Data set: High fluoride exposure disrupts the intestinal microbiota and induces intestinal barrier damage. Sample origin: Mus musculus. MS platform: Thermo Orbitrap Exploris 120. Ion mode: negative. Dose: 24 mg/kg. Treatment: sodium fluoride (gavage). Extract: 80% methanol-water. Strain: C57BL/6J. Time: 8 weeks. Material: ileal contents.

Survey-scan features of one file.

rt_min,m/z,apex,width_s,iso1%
3.84,271.155,3.9e5,5,-
3.84,604.145,3.9e5,2,47
3.84,380.174,2.7e6,3,16
3.84,385.143,1.5e6,3,18
3.84,193.050,1.2e6,2,-
3.84,591.261,7.7e5,2,80
3.84,648.299,7.0e5,2,-
3.84,629.266,3.9e5,2,64
3.85,393.064,2.9e6,3,22
3.85,287.149,2.2e6,2,12
3.85,433.113,6.5e5,2,-
3.85,395.207,5.5e5,3,25
3.85,349.201,5.4e5,3,30
3.85,740.279,1.3e6,2,80
3.85,171.066,5.5e5,3,-
3.86,245.093,9.9e5,2,-
3.86,409.106,9.2e5,3,22
3.86,507.259,4.2e5,2,-
3.86,725.274,4.1e5,4,65
3.86,528.238,6.4e5,2,-
3.86,383.207,5.5e5,18,-
3.87,231.123,2.3e6,2,14
3.87,662.296,1.0e6,3,-
3.87,640.302,5.7e5,2,40
3.87,275.186,4.6e5,2,-
3.87,510.252,1.2e6,3,32
3.87,381.100,1.1e6,4,-
3.87,832.325,9.4e5,2,89
3.87,275.103,9.1e5,2,-
3.88,311.055,2.5e6,2,21
3.88,535.374,2.4e6,3,35
3.88,241.108,2.0e6,2,15
3.88,817.320,9.1e5,2,85
3.88,555.669,4.3e5,2,42
3.88,553.074,3.1e6,3,28
3.88,577.119,2.3e6,8,32
3.88,529.266,1.9e6,5,-
3.88,881.122,9.9e5,2,49
3.88,315.123,8.9e5,2,-
3.88,776.150,8.8e5,1,90
3.88,336.026,7.2e5,5,-
3.88,353.066,6.9e5,2,22
3.88,585.085,5.5e5,3,-
3.88,387.111,1.9e6,5,29
3.88,580.094,1.5e6,3,23
3.88,730.293,7.3e5,1,68
3.88,283.061,5.9e5,4,-
3.88,943.488,5.7e5,2,53
3.88,722.171,5.1e5,2,37
3.88,494.243,4.8e5,2,47
3.88,409.163,4.2e5,2,-
3.88,891.291,3.9e5,2,67
3.88,385.222,3.8e5,6,25
3.89,419.191,2.4e6,3,18
3.89,614.383,1.3e6,2,38
3.89,249.080,1.2e6,5,-
3.89,399.167,8.2e5,2,13
3.89,570.403,5.5e5,3,41
3.89,345.227,1.4e6,3,24
3.89,304.614,4.7e5,18,-
3.89,977.443,4.3e5,6,54
3.90,347.207,5.6e5,3,-
3.90,297.615,5.5e5,8,-
3.90,544.294,4.9e5,5,-
3.90,457.327,3.9e5,3,30
3.90,563.380,2.7e6,2,34
3.90,609.386,4.7e5,3,40
3.90,934.357,3.8e5,3,67
3.91,647.310,8.6e5,2,70
3.91,301.165,4.6e5,2,-
3.91,803.279,4.1e5,2,54
3.91,670.312,1.5e6,2,61
3.91,291.090,1.4e6,3,-
3.91,239.128,1.2e6,2,19
3.91,361.222,9.1e5,5,20
3.91,645.287,5.7e5,12,-
3.92,721.309,1.1e6,3,85
3.92,341.196,4.2e5,12,-
3.92,530.254,1.2e6,2,29
3.92,466.291,1.1e6,4,-
3.93,480.296,5.2e5,3,-
3.93,340.212,3.8e5,3,-
3.93,481.220,1.3e6,6,30
3.93,375.165,6.7e5,3,-
3.93,427.066,5.3e5,2,26
3.93,743.349,3.6e5,2,40
3.94,713.312,1.3e6,3,72
3.94,235.064,6.7e5,5,-
3.94,381.227,4.7e5,2,-
3.94,329.105,2.1e6,5,19
3.94,245.139,1.9e6,2,14
3.94,632.304,5.6e5,2,60
3.94,595.167,5.2e5,2,-
3.94,279.090,4.6e5,4,-
3.94,648.300,4.6e5,4,-
3.94,655.307,4.5e5,2,-
3.94,245.093,4.1e5,2,-
3.95,423.274,1.3e6,4,29
3.95,571.252,1.1e6,5,-
3.95,457.184,5.2e5,2,36
